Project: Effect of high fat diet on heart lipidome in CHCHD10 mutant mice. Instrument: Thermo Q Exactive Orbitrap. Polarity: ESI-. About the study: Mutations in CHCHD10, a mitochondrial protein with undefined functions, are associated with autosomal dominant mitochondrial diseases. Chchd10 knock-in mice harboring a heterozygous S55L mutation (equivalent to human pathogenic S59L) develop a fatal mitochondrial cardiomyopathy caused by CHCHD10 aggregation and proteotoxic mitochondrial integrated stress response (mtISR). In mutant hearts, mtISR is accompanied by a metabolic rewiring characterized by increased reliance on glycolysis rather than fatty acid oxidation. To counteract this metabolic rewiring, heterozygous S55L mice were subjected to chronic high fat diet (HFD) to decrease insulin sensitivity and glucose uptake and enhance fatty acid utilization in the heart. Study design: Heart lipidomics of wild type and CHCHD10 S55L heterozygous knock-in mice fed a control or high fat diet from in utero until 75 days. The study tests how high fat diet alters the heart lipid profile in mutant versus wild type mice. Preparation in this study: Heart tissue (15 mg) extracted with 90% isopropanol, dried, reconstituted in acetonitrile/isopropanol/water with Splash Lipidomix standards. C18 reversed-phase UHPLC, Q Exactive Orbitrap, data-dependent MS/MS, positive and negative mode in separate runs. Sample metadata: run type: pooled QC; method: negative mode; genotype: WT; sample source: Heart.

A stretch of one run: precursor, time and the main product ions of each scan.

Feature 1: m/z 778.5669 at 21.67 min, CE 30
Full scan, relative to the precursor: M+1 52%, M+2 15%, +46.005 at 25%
115.9206;999
150.9255;28
158.9751;483
171.8463;29
303.2318;37
331.2638;117
770.3951;40

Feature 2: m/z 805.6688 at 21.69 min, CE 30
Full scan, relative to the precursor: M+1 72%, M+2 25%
115.9211;27
124.0766;75
142.0872;37
168.0666;27
186.0771;999
432.2966;21

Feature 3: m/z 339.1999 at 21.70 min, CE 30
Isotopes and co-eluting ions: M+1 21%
63.0749;12
65.9919;11
121.8436;12
183.0125;72
339.1998;999

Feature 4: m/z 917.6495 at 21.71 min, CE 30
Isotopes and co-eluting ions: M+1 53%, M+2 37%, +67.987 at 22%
56.9565;69
78.9591;92
102.9568;999
168.0424;96
171.0399;69
219.8598;91
356.1938;71
417.0025;99
545.8540;88
801.8198;96

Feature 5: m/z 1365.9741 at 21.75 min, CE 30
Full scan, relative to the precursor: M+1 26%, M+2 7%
72.0332;678
513.0347;825
623.0152;999
808.4506;914

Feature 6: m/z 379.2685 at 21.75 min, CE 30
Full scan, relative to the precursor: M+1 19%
68.9304;98
101.8953;112
183.8634;138
237.0505;95
309.1317;123
311.1679;999
333.2628;267

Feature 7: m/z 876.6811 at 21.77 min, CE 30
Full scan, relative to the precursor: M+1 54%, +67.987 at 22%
61.9880;999
78.9591;97
168.0428;72
799.6725;110

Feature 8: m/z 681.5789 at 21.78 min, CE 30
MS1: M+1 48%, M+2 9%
61.9880;999

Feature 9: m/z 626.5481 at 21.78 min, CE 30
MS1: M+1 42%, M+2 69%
61.9881;999
69.8171;20
91.8084;93
153.5001;25
237.0956;20

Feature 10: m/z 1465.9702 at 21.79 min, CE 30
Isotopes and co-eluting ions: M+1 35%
82.0992;645
151.0710;807
322.0412;728
346.9182;638
392.6755;726
541.3329;695
674.0137;841
808.7305;999
1078.1853;854
1197.4833;818

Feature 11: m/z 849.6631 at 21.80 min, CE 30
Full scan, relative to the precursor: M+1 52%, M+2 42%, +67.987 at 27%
52.0213;21
61.9881;38
78.9590;936
168.0431;870
443.0396;27
500.5515;27
799.6707;999

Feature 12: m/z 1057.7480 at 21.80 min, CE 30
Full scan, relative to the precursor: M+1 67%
61.9879;87
174.9555;356
255.2327;177
281.2481;999
327.2314;138
481.2574;94

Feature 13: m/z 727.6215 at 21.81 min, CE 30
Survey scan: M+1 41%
61.9880;999
77.0382;34
393.3091;29
491.0477;29

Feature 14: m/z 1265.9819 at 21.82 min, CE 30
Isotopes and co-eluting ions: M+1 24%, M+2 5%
309.3329;758
412.7306;754
464.5296;675
844.5234;835
910.5204;696
953.7336;717
1150.1030;999

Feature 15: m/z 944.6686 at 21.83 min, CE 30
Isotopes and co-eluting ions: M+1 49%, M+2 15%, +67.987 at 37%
61.9880;999
95.0908;60
102.1405;50
129.9755;539
234.9173;60
319.1561;60
737.6701;77

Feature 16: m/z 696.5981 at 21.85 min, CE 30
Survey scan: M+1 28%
61.9880;999
89.0245;31
118.9849;22
242.8240;21
263.9211;22
286.1864;23
431.0254;23
661.8138;22

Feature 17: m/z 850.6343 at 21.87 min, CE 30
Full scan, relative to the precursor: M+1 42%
61.9880;60
78.9590;467
168.0431;424
255.2317;70
303.2332;999
367.3587;743
417.8475;57
799.6619;82
800.6747;416
850.6239;107

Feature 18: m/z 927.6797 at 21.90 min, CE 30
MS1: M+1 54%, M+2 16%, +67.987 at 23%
91.0148;57
97.9722;49
112.9856;999
129.9678;55
256.0572;70
304.9630;58
369.0936;62
583.7693;67
799.6627;90
922.7537;74

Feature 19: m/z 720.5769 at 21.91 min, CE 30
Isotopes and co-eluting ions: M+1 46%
51.9511;30
54.0309;28
61.9879;39
68.9956;357
90.9510;34
112.9856;999
128.1436;31
339.1768;40

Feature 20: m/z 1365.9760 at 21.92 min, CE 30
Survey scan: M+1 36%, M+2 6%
57.0322;571
57.9784;609
60.0140;602
133.0302;833
186.9937;970
803.6454;999
891.5911;939

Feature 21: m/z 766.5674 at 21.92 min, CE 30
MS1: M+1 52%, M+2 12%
100.9336;36
115.9206;999
116.0308;36
125.0971;47
158.9757;393
274.0294;31
283.2647;220
303.2331;143
660.7552;38
717.2776;41

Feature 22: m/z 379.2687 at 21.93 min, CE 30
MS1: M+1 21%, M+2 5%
66.9472;80
91.8052;132
91.8101;141
94.6142;86
121.4295;95
132.5524;88
136.2869;90
201.3953;86
311.1693;999
333.2627;168

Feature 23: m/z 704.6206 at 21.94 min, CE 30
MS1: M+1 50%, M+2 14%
96.9597;318
157.0427;243
164.1243;274
212.1786;281
520.0205;321
658.6127;999

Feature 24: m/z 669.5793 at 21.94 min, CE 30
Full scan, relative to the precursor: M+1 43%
61.9880;999

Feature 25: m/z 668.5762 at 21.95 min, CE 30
61.9880;999
70.1339;24
91.8064;86
91.8113;23
96.2015;24
96.2309;24
117.0167;22
133.3174;27
166.2229;30
478.5786;29

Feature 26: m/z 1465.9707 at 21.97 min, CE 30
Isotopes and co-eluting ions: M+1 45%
104.9749;888
107.9653;776
238.0271;871
276.7039;988
500.4406;973
527.1487;999
758.3859;866
953.3483;961
1048.7924;883
1143.6367;999

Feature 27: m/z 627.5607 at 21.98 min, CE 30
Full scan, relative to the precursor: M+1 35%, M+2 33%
61.9494;73
61.9881;999
160.1257;85
172.8344;91
235.1109;85
244.8708;99
443.1706;97
624.6872;100

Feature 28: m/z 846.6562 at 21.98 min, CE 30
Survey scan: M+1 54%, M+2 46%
66.0896;156
78.9590;761
168.0429;959
245.2602;196
302.7671;188
739.4229;226
786.6505;999

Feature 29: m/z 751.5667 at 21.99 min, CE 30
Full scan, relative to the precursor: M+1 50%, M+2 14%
100.9335;39
115.9207;999
116.9284;24
158.9753;441

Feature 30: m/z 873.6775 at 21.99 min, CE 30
61.9881;899
78.9590;974
152.9962;44
168.0431;999
281.2491;29
367.3579;88
368.3567;59
786.6046;35
813.6852;970
814.0942;29

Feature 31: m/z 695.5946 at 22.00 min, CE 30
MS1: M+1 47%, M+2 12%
61.9880;999

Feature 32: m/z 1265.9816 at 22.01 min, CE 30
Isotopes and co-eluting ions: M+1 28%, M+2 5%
117.0210;842
141.0420;801
161.1184;823
183.8697;838
230.8423;820
344.1158;984
346.3387;946
348.2827;861
914.6491;951
1258.3821;999

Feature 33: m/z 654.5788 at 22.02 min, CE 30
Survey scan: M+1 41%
61.9881;999

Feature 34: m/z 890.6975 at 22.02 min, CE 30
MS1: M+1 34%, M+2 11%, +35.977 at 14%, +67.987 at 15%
57.0378;62
61.9881;999
197.2344;72
414.2978;87
558.8901;91

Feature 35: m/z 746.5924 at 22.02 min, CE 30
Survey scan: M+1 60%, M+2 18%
68.9957;382
112.9856;999
139.0585;35
174.7844;38
685.2997;46

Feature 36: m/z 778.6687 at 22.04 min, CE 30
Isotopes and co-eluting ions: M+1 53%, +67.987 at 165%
63.8953;23
124.0765;43
142.0872;58
161.1818;30
186.0773;999
303.2313;36

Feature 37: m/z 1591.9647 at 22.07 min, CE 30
81.5858;196
128.5654;183
152.9958;999
266.6988;214
273.1638;185
279.2332;823
443.9622;218
980.5480;227
993.2756;224
1049.9843;241

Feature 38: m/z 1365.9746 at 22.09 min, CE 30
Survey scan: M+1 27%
91.8054;999
91.8109;816
104.3589;373
118.6699;377
123.1911;368
239.3425;399
297.6420;372
457.5900;426
640.5738;431
649.8682;477

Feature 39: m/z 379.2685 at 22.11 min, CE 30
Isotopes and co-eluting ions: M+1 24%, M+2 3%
62.9034;81
82.8802;82
87.0013;92
311.1683;999
333.2618;176

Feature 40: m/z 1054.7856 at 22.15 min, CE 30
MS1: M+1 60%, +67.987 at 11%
73.0078;527
217.9692;580
250.9537;587
283.2400;909
283.2667;894
285.2593;596
327.2355;999
742.0613;703
879.6412;652
1017.9169;712

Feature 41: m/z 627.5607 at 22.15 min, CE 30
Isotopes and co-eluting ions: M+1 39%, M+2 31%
61.9881;999
67.5787;86
88.6005;90
91.8051;516
91.8113;201
110.4931;96
115.8749;85
536.7744;97

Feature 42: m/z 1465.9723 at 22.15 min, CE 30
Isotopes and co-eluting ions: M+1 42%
53.0024;681
316.1988;725
357.3525;698
1244.3666;999
1264.9688;758

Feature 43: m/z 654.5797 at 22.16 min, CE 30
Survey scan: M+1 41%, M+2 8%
61.9880;999
63.9922;34

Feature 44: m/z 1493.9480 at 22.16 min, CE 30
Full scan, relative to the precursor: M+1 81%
78.9589;184
133.9025;86
152.9953;569
273.1493;78
277.2168;160
279.2325;999
339.4181;89
814.1613;98
957.4600;89
1151.5288;121

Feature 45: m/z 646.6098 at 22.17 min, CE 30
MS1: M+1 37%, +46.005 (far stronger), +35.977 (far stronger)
60.9229;123
61.9877;129
81.9840;165
128.0871;172
136.1295;160
280.2336;166
390.3739;915
646.6116;999

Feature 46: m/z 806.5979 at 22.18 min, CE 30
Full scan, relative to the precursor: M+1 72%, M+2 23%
81.0436;24
111.8815;21
115.9206;999
158.9752;377
269.1641;31
635.7346;30

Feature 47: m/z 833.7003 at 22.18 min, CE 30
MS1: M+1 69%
124.0768;90
142.0872;41
168.0659;43
186.0771;999
187.1640;20
282.2528;26

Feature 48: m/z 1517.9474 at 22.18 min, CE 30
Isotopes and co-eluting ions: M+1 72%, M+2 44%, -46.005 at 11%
78.9591;267
91.8090;885
106.8121;205
135.0493;224
152.9951;453
236.9711;217
279.2330;999
304.2925;214
327.2347;236
728.5910;239

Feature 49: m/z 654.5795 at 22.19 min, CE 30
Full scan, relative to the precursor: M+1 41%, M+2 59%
61.9880;999

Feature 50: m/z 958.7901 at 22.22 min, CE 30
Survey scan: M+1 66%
50.9354;25
60.0834;26
112.9855;42
302.1346;27
309.8827;32
311.1689;999

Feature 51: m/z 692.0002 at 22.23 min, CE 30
237.2214;198
263.2384;172
347.3322;171
364.3570;114
365.3424;108
390.3737;754
406.3695;97
598.5881;51
616.6009;142
646.6144;999

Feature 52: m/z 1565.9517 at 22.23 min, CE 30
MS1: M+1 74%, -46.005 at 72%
91.8077;901
127.5184;135
152.9958;279
206.3503;136
229.8207;126
254.7201;156
279.2321;999
386.1143;147
441.6517;133
480.1777;144

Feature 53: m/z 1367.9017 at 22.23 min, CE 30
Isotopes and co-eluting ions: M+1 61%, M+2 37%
64.9633;81
78.9589;200
152.9958;391
199.1702;473
279.2322;999
297.7312;99
517.4673;118
671.8120;136
854.6140;119
956.3785;107

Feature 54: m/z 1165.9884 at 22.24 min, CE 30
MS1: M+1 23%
91.8722;771
141.1297;804
339.8736;999
482.9260;895
704.8158;963

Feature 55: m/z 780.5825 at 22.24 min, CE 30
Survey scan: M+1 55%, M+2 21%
100.9338;27
115.9207;999
158.9753;435
310.9348;28

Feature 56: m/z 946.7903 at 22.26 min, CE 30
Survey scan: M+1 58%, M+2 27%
183.0135;20
325.1450;27
325.1842;999

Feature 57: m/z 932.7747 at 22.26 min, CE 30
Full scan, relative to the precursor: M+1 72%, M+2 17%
311.1689;999
311.1953;22

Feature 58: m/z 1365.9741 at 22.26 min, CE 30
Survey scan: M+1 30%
123.0367;667
392.8513;788
393.9427;705
401.0863;661
496.7189;696
540.9762;750
1069.7943;999
1175.7753;816

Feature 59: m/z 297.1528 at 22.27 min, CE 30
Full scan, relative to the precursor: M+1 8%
183.0121;99
294.8535;18
297.1531;999

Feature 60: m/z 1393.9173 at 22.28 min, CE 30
74.9394;62
78.9590;137
86.8754;72
117.0494;69
152.9957;433
225.1859;126
279.2318;999
966.2026;68
1071.6820;82
1119.6102;86
